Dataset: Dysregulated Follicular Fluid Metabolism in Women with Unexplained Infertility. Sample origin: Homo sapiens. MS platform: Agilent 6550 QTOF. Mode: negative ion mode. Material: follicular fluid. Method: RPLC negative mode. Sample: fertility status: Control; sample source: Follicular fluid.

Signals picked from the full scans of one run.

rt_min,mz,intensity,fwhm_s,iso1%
16.71,473.2725,4.7e4,18,32
16.71,325.1766,4.5e4,22,22
16.71,885.5333,3.2e4,23,-
16.71,204.9841,2.2e4,22,-
16.71,339.1916,2.1e4,22,-
16.71,254.9809,2.0e4,22,-
16.71,266.9811,2.0e4,27,-
16.71,297.1455,1.9e4,22,-
16.71,304.9806,1.7e4,22,-
16.71,216.9840,1.5e4,27,-
16.71,116.9916,1.4e4,222,-
16.71,268.9829,1.3e4,22,-
16.71,286.9848,1.3e4,27,-
16.71,316.9812,1.2e4,23,-
16.71,356.9869,1.2e4,27,-
16.71,336.9856,1.2e4,22,-
16.71,368.9870,1.2e4,27,-
16.71,170.9829,1.2e4,58,-
16.71,324.9844,1.1e4,27,-
16.71,390.9883,1.1e4,27,-
16.71,290.9868,1.1e4,126,-
16.71,318.9848,1.1e4,27,-
16.71,228.9851,1.1e4,27,-
16.71,340.9874,1.1e4,173,-
16.71,293.1711,1.1e4,18,-
16.71,380.9874,1.1e4,27,-
16.71,308.9874,1.1e4,27,-
16.71,400.9907,1.1e4,27,-
16.71,342.9812,1.1e4,31,-
16.71,857.6531,1.1e4,64,43
16.71,348.9869,1.1e4,22,-
16.71,298.9882,1.1e4,168,-
16.71,322.9894,1.0e4,213,-
16.71,220.9798,1.0e4,69,-
16.71,374.9840,1.0e4,27,-
16.71,408.9858,1.0e4,23,-
16.71,282.9815,1.0e4,39,-
16.71,278.9809,1.0e4,17,-
16.71,240.9841,9.8e3,43,-
16.71,372.9893,9.8e3,27,-
16.71,422.9911,9.7e3,27,-
16.71,332.9889,9.7e3,18,-
16.71,302.9836,9.7e3,163,-
16.71,334.9873,9.6e3,208,-
16.71,350.9889,9.6e3,27,-
16.71,440.9877,9.6e3,27,-
16.71,436.9893,9.4e3,23,-
16.71,306.9873,9.3e3,36,-
16.71,154.9878,9.3e3,27,-
16.71,382.9919,9.2e3,27,-
16.71,338.9910,9.1e3,194,-
16.71,244.9836,9.1e3,142,-
16.71,396.9887,8.9e3,218,-
16.71,398.9869,8.9e3,27,-
16.71,454.9916,8.8e3,217,-
16.71,362.9914,8.8e3,213,-
16.71,468.9892,8.8e3,34,-
16.71,472.9909,8.7e3,213,-
16.71,270.9784,8.6e3,42,-
16.71,328.9836,8.6e3,43,-
16.71,352.9833,8.6e3,22,-
16.71,450.9921,8.6e3,204,-
16.71,394.9893,8.4e3,208,-
16.71,404.9915,8.4e3,221,-
16.71,294.9832,8.4e3,27,-
16.71,360.9885,8.4e3,213,-
16.71,310.9858,8.3e3,48,-
16.71,406.9882,8.3e3,163,-
16.71,392.9874,8.3e3,222,-
16.71,490.9897,8.2e3,169,-
16.71,314.9854,8.2e3,222,-
16.71,412.9908,8.1e3,217,-
16.71,438.9912,8.1e3,179,-
16.71,208.9796,8.1e3,27,-
16.71,550.9953,8.0e3,180,-
16.71,430.9898,8.0e3,189,-
16.71,420.9923,8.0e3,173,-
16.71,274.9867,8.0e3,27,-
16.71,500.9920,7.9e3,53,-
16.71,432.9930,7.9e3,222,-
16.71,434.9894,7.8e3,218,-
16.71,532.9959,7.8e3,200,-
16.71,504.9926,7.8e3,213,-
16.71,486.9937,7.8e3,213,-
16.79,311.1612,5.2e4,22,18
16.79,180.9844,3.0e4,22,-
16.79,737.5222,3.0e4,52,43
16.79,367.1499,2.8e4,17,-
16.79,242.9807,2.7e4,22,-
16.79,192.9841,2.2e4,22,-
16.79,130.9882,2.0e4,22,-
16.79,218.9831,2.0e4,22,-
16.79,230.9822,1.8e4,22,-
16.79,292.9784,1.5e4,22,-
16.79,358.9860,1.3e4,27,-
16.79,619.2768,1.2e4,17,-
16.79,236.9851,1.2e4,27,-
16.79,369.1627,1.2e4,22,-
16.79,196.9811,1.1e4,22,-
16.79,276.9856,1.1e4,22,-
